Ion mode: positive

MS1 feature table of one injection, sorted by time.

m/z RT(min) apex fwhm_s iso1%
286.911 15.76 1.0e1 4 -
624.647 15.77 4.0e1 3 -
573.398 15.77 3.3e1 3 -
498.495 15.77 3.0e1 5 -
607.606 15.77 2.6e1 6 -
112.090 15.77 2.1e1 7 -
692.695 15.77 1.8e1 4 -
604.582 15.78 5.0e1 12 -
553.554 15.78 3.4e1 11 -
623.632 15.78 2.9e1 4 -
619.606 15.78 2.9e1 13 -
675.653 15.78 2.0e1 3 -
574.392 15.78 1.5e1 5 -
186.152 15.78 1.3e1 6 -
663.651 15.79 3.0e1 7 -
145.960 15.79 2.9e1 6 -
546.505 15.79 2.8e1 9 -
556.573 15.79 2.5e1 9 -
586.539 15.79 2.4e1 6 -
617.584 15.79 2.4e1 13 -
165.991 15.79 2.2e1 6 -
514.538 15.79 2.1e1 10 -
163.993 15.79 1.8e1 11 -
472.485 15.79 1.3e1 8 -
577.552 15.80 3.1e1 7 -
573.382 15.80 2.4e1 6 -
535.503 15.80 2.4e1 10 -
659.627 15.80 2.0e1 5 -
716.211 15.80 1.0e1 4 -
676.671 15.80 3.1e1 13 -
565.544 15.80 3.0e1 5 -
614.576 15.80 2.8e1 4 -
453.784 15.80 1.8e1 14 -
486.346 15.80 1.5e1 4 -
110.521 15.80 1.1e1 14 -
582.596 15.81 4.3e1 9 -
664.665 15.81 3.0e1 3 -
658.639 15.81 2.9e1 14 -
583.607 15.81 1.5e1 3 -
636.636 15.82 5.0e1 6 -
616.591 15.82 4.2e1 5 -
146.983 15.82 3.4e1 14 -
100.012 15.82 3.2e1 17 -
563.531 15.82 3.0e1 9 -
589.555 15.82 2.8e1 3 -
546.513 15.82 2.7e1 7 -
649.660 15.82 2.3e1 9 -
670.635 15.82 2.1e1 3 -
245.881 15.82 1.8e1 5 -
524.411 15.82 1.8e1 5 -
485.347 15.83 4.4e1 4 -
572.519 15.83 2.7e1 5 -
658.624 15.83 2.6e1 6 -
273.172 15.83 2.3e1 5 -
528.541 15.83 2.3e1 5 -
570.584 15.83 2.0e1 5 -
675.676 15.83 1.9e1 3 -
138.980 15.83 1.9e1 3 -
643.606 15.83 1.9e1 7 -
673.645 15.83 1.5e1 3 -
559.525 15.83 1.1e1 3 -
186.984 15.84 3.9e1 9 -
579.569 15.84 3.7e1 17 -
591.577 15.84 3.3e1 6 -
496.490 15.84 2.7e1 7 -
484.480 15.84 2.4e1 5 -
656.616 15.84 2.1e1 5 -
515.359 15.84 1.7e1 8 -
455.285 15.84 1.6e1 5 -
573.505 15.84 1.4e1 7 -
662.662 15.85 4.1e1 13 -
532.489 15.85 3.1e1 6 -
674.666 15.85 2.6e1 9 -
623.637 15.85 2.6e1 4 -
693.719 15.85 1.7e1 5 -
186.147 15.85 1.1e1 4 -
648.652 15.86 4.5e1 5 -
560.518 15.86 3.3e1 10 -
607.591 15.86 3.0e1 3 -
558.504 15.86 2.3e1 6 -
611.641 15.86 2.1e1 5 -
927.245 15.86 1.9e1 4 -
521.500 15.86 1.7e1 7 -
716.690 15.86 1.3e1 4 -
529.374 15.86 5.0e1 7 -
540.550 15.86 4.8e1 23 -
588.548 15.86 4.7e1 7 -
512.520 15.86 3.9e1 17 -
537.522 15.86 2.7e1 18 -
688.669 15.86 2.4e1 6 -
561.523 15.86 2.2e1 7 -
651.671 15.86 1.9e1 4 -
524.518 15.87 5.0e1 22 -
632.613 15.87 4.8e1 20 -
555.572 15.87 2.3e1 21 -
101.011 15.87 2.0e1 10 -
700.684 15.87 1.8e1 4 -
706.711 15.87 1.7e1 4 -
671.644 15.87 1.4e1 5 -
656.603 15.88 3.1e1 4 -
631.598 15.89 2.5e1 11 -
589.550 15.89 1.9e1 4 -
468.459 15.89 1.5e1 4 -
523.512 15.89 1.4e1 3 -
159.972 15.89 1.1e1 5 -
569.578 15.90 3.2e1 4 -
614.573 15.90 3.2e1 9 -
101.510 15.90 1.7e1 11 -
142.993 15.91 2.9e1 11 -
677.663 15.91 2.4e1 6 -
663.667 15.91 2.4e1 3 -
684.643 15.91 2.3e1 3 -
636.648 15.91 4.8e1 7 -
243.890 15.91 3.0e1 4 -
600.556 15.91 3.0e1 7 -
486.356 15.91 2.3e1 4 -
563.536 15.91 2.3e1 8 -
575.537 15.91 2.0e1 7 -
480.381 15.91 1.9e1 5 -
689.682 15.91 1.3e1 7 -
703.710 15.91 1.0e1 3 -
650.659 15.92 5.0e1 13 -
522.502 15.92 4.3e1 14 -
547.495 15.92 2.0e1 6 -
691.681 15.92 1.9e1 7 -
629.590 15.92 1.4e1 4 -
734.744 15.92 1.0e1 4 -
624.641 15.93 4.6e1 14 -
520.492 15.93 2.3e1 5 -
715.198 15.93 1.6e1 11 -
533.485 15.93 1.4e1 8 -
170.101 15.93 1.2e1 4 -
582.589 15.94 4.7e1 3 -
652.667 15.94 3.4e1 3 -
508.488 15.94 3.0e1 8 -
589.569 15.94 2.4e1 5 -
527.539 15.94 1.7e1 2 -
464.399 15.94 1.6e1 4 -
638.665 15.95 3.9e1 6 43
609.618 15.95 3.0e1 12 -
633.607 15.95 2.3e1 7 -
165.995 15.95 1.8e1 5 -
518.476 15.95 1.6e1 9 -
245.886 15.95 1.2e1 4 -
630.604 15.96 3.8e1 11 -
656.619 15.96 2.5e1 5 -
597.626 15.96 2.3e1 15 -
521.487 15.96 1.9e1 4 -
692.714 15.96 1.9e1 4 -
701.675 15.96 1.8e1 4 -
470.476 15.96 1.5e1 7 -
559.495 15.96 1.5e1 7 -
540.556 15.97 3.8e1 9 -
551.543 15.97 3.0e1 7 -
496.484 15.97 2.9e1 10 -
563.548 15.97 2.5e1 7 -
226.957 15.97 2.4e1 8 -
661.643 15.97 2.3e1 5 -
574.539 15.97 4.7e1 11 -
548.523 15.97 4.1e1 6 -
664.677 15.97 3.5e1 6 -
619.607 15.97 2.9e1 6 -
583.591 15.97 2.8e1 5 -
663.680 15.97 2.1e1 6 -
105.958 15.97 1.2e1 12 -
217.110 15.97 1.2e1 4 -
519.478 15.97 1.1e1 4 -
524.520 15.98 5.1e1 13 -
636.653 15.98 4.7e1 5 -
610.630 15.98 4.2e1 3 -
581.585 15.98 3.4e1 10 -
522.499 15.98 3.4e1 7 -
623.647 15.98 3.2e1 8 -
670.627 15.98 1.9e1 5 -
509.484 15.98 1.8e1 4 -
102.126 15.98 1.6e1 9 -
616.584 15.99 4.7e1 6 -
648.653 15.99 4.4e1 5 -
546.506 15.99 3.6e1 8 -
607.608 15.99 3.5e1 4 -
676.679 15.99 3.3e1 9 -
158.967 15.99 2.7e1 18 -
492.457 15.99 1.6e1 10 -
532.485 16.00 2.7e1 2 -
647.628 16.00 2.5e1 5 -
686.676 16.00 2.5e1 4 -
102.130 16.00 2.2e1 16 -
535.500 16.00 1.7e1 4 -
587.546 16.00 1.7e1 7 -
693.707 16.00 1.3e1 6 -
355.288 16.00 1.2e1 7 -
630.595 16.01 3.9e1 3 -
638.647 16.01 3.5e1 5 -
586.535 16.01 3.1e1 8 -
338.347 16.01 2.7e1 3 -
679.676 16.01 2.2e1 6 -
471.330 16.01 2.1e1 5 -
443.335 16.01 1.7e1 3 -
615.565 16.01 1.6e1 5 -
470.471 16.01 1.4e1 6 -
621.616 16.02 3.4e1 15 -
112.088 16.02 1.7e1 8 -
600.547 16.02 3.1e1 6 -
383.277 16.02 2.5e1 4 -
575.545 16.02 2.5e1 3 -
484.487 16.02 2.4e1 6 -
142.992 16.02 1.9e1 5 -
186.148 16.02 1.7e1 4 -
101.007 16.02 1.3e1 4 -
642.604 16.03 3.5e1 5 -
637.648 16.03 2.9e1 11 -
525.523 16.03 2.8e1 12 -
656.605 16.03 2.5e1 2 -
626.566 16.03 2.5e1 5 -
500.511 16.03 1.9e1 10 -
511.499 16.03 1.8e1 11 -
684.635 16.03 1.8e1 8 -
927.252 16.03 1.4e1 7 -
509.490 16.03 1.4e1 6 -
610.630 16.04 4.9e1 8 -
628.585 16.04 3.1e1 5 -
546.496 16.04 2.7e1 5 -
542.562 16.04 2.5e1 6 -
506.467 16.04 1.7e1 5 -
500.495 16.04 1.3e1 5 -
483.462 16.04 1.2e1 5 -
186.982 16.05 3.3e1 11 -
593.598 16.05 3.3e1 6 -
551.541 16.05 3.3e1 8 -
569.577 16.05 3.2e1 10 -
672.649 16.05 3.1e1 12 -
617.583 16.05 2.7e1 6 -
601.554 16.05 1.6e1 4 -
182.188 16.05 1.6e1 4 -
681.699 16.05 1.5e1 6 -
638.665 16.06 3.6e1 5 -
534.500 16.06 3.6e1 8 -
591.568 16.06 3.5e1 12 -
145.959 16.06 2.4e1 9 -
215.127 16.06 2.4e1 14 -
625.649 16.06 1.6e1 3 -
355.279 16.06 1.5e1 7 -
413.273 16.07 3.8e1 19 -
605.582 16.07 3.7e1 14 -
226.950 16.07 2.7e1 3 -
677.674 16.07 2.2e1 3 -
700.676 16.07 1.7e1 5 -
612.540 16.07 1.6e1 4 -
530.466 16.07 1.6e1 6 -
136.024 16.07 1.5e1 10 -
704.713 16.07 1.5e1 4 -
662.659 16.08 4.8e1 9 -
619.598 16.08 3.2e1 9 -
614.570 16.08 2.8e1 7 -
541.545 16.08 2.3e1 3 -
527.537 16.08 1.4e1 6 -
570.597 16.08 3.0e1 10 -
586.543 16.08 2.9e1 8 -
553.554 16.08 2.8e1 7 -
577.555 16.08 2.4e1 4 -
559.385 16.08 1.8e1 9 -
293.288 16.08 1.3e1 4 -
658.617 16.09 3.8e1 4 -
666.676 16.09 3.6e1 10 -
623.632 16.09 2.8e1 9 -
584.619 16.09 2.5e1 8 -
600.554 16.09 2.5e1 4 -
539.547 16.09 1.8e1 4 -
619.436 16.09 1.3e1 4 -
567.564 16.10 3.1e1 3 -
539.534 16.10 2.9e1 11 -
635.628 16.10 2.8e1 7 -
523.502 16.10 2.2e1 5 -
112.087 16.10 2.1e1 5 -
605.589 16.11 3.1e1 10 -
182.194 16.11 2.1e1 5 -
284.909 16.11 1.4e1 4 -
657.621 16.11 1.4e1 6 -
170.098 16.11 1.3e1 7 -
391.295 16.11 1.1e1 5 -
622.411 16.11 1.0e1 5 -
634.637 16.12 5.1e1 3 -
596.615 16.12 5.1e1 14 -
660.647 16.12 4.1e1 8 -
664.664 16.12 3.8e1 5 -
674.649 16.12 3.1e1 5 -
614.554 16.12 2.8e1 6 -
498.504 16.12 2.3e1 13 -
506.469 16.12 1.9e1 5 -
693.713 16.12 1.3e1 3 -
456.463 16.12 1.2e1 4 -
455.290 16.12 1.0e1 3 -
632.614 16.13 4.3e1 4 -
593.577 16.13 3.2e1 6 -
223.989 16.13 2.6e1 7 -
563.536 16.13 2.4e1 8 -
647.631 16.13 2.3e1 11 -
112.515 16.13 2.2e1 6 -
494.470 16.13 2.1e1 3 -
514.530 16.13 1.4e1 11 -
142.997 16.13 1.3e1 6 -
585.617 16.13 1.2e1 5 -
115.965 16.13 1.2e1 7 -
441.311 16.13 3.9e1 4 -
574.547 16.13 3.3e1 5 -
556.579 16.13 2.3e1 9 -
603.572 16.13 1.9e1 4 -
626.568 16.13 1.8e1 4 -
525.520 16.13 1.7e1 3 -
521.485 16.13 1.6e1 3 -
565.549 16.14 3.5e1 4 -
567.573 16.14 3.1e1 8 -
146.979 16.14 2.9e1 6 -
243.889 16.14 2.5e1 6 -
136.022 16.14 1.3e1 5 -
157.086 16.14 1.2e1 13 -
163.992 16.14 1.1e1 10 -
660.655 16.15 4.2e1 7 -
638.656 16.15 3.7e1 18 -
674.665 16.15 2.8e1 10 -
680.706 16.15 2.3e1 6 -
558.499 16.15 2.2e1 10 -
589.561 16.15 2.1e1 5 -
689.685 16.15 1.5e1 4 -
579.573 16.16 3.5e1 7 -
215.127 16.16 2.7e1 11 -
719.740 16.16 1.3e1 4 -
672.638 16.17 3.3e1 8 -
565.558 16.17 2.5e1 4 -
572.513 16.17 2.3e1 3 -
561.517 16.17 1.7e1 3 -
105.959 16.17 1.2e1 5 -
576.546 16.18 5.0e1 3 -
610.618 16.18 4.5e1 4 -
536.520 16.18 4.4e1 29 -
658.629 16.18 3.8e1 15 -
548.517 16.18 3.7e1 20 -
273.169 16.18 3.1e1 6 -
129.991 16.18 2.9e1 3 -
512.522 16.18 2.6e1 2 -
558.506 16.18 2.2e1 6 -
508.483 16.18 2.9e1 12 -
628.574 16.18 2.8e1 10 -
649.658 16.18 2.7e1 5 -
553.563 16.18 2.5e1 10 -
700.664 16.18 2.1e1 8 -
629.583 16.18 1.9e1 8 -
612.540 16.18 1.8e1 5 -
492.462 16.18 1.1e1 3 -
568.577 16.19 5.1e1 8 -
664.672 16.19 3.2e1 3 -
158.966 16.19 2.8e1 10 -
547.509 16.19 1.6e1 3 -
140.961 16.19 1.5e1 8 -
540.546 16.20 4.9e1 7 -
577.551 16.20 3.3e1 7 -
589.552 16.20 2.7e1 17 -
496.483 16.20 2.7e1 4 -
601.545 16.20 1.8e1 4 -
112.087 16.20 1.7e1 6 -
671.626 16.20 1.7e1 3 -
541.561 16.20 1.6e1 5 -
718.740 16.20 1.4e1 4 -
599.631 16.20 1.0e1 4 -
644.616 16.21 3.8e1 28 51
510.500 16.21 3.2e1 8 -
338.347 16.21 3.1e1 8 -
532.498 16.21 2.2e1 2 -
301.153 16.21 1.4e1 4 -
624.648 16.22 4.6e1 5 -
557.486 16.22 1.5e1 5 -
337.327 16.23 3.4e1 3 -
542.568 16.23 2.5e1 3 -
556.584 16.23 2.5e1 3 -
570.585 16.23 2.4e1 4 -
670.634 16.23 2.4e1 6 -
539.546 16.23 2.2e1 7 -
626.548 16.23 1.6e1 5 -
533.482 16.23 1.6e1 3 -
734.769 16.23 1.5e1 6 -
573.510 16.23 1.3e1 5 -
428.309 16.23 1.3e1 4 -
576.551 16.24 4.9e1 46 -
648.645 16.24 4.8e1 22 -
662.665 16.24 4.6e1 7 -
522.505 16.24 4.3e1 5 -
563.547 16.24 2.6e1 12 -
355.286 16.24 1.4e1 5 -
304.981 16.24 1.4e1 3 -
524.513 16.24 4.7e1 6 28
265.970 16.24 3.2e1 6 -
413.270 16.24 2.8e1 3 -
427.303 16.24 2.6e1 4 -
598.456 16.24 1.5e1 4 -
650.661 16.25 4.6e1 19 50
103.958 16.25 2.5e1 18 -
621.611 16.25 2.5e1 4 -
602.567 16.26 5.0e1 11 33
540.553 16.26 4.5e1 3 -
572.516 16.26 1.9e1 4 -
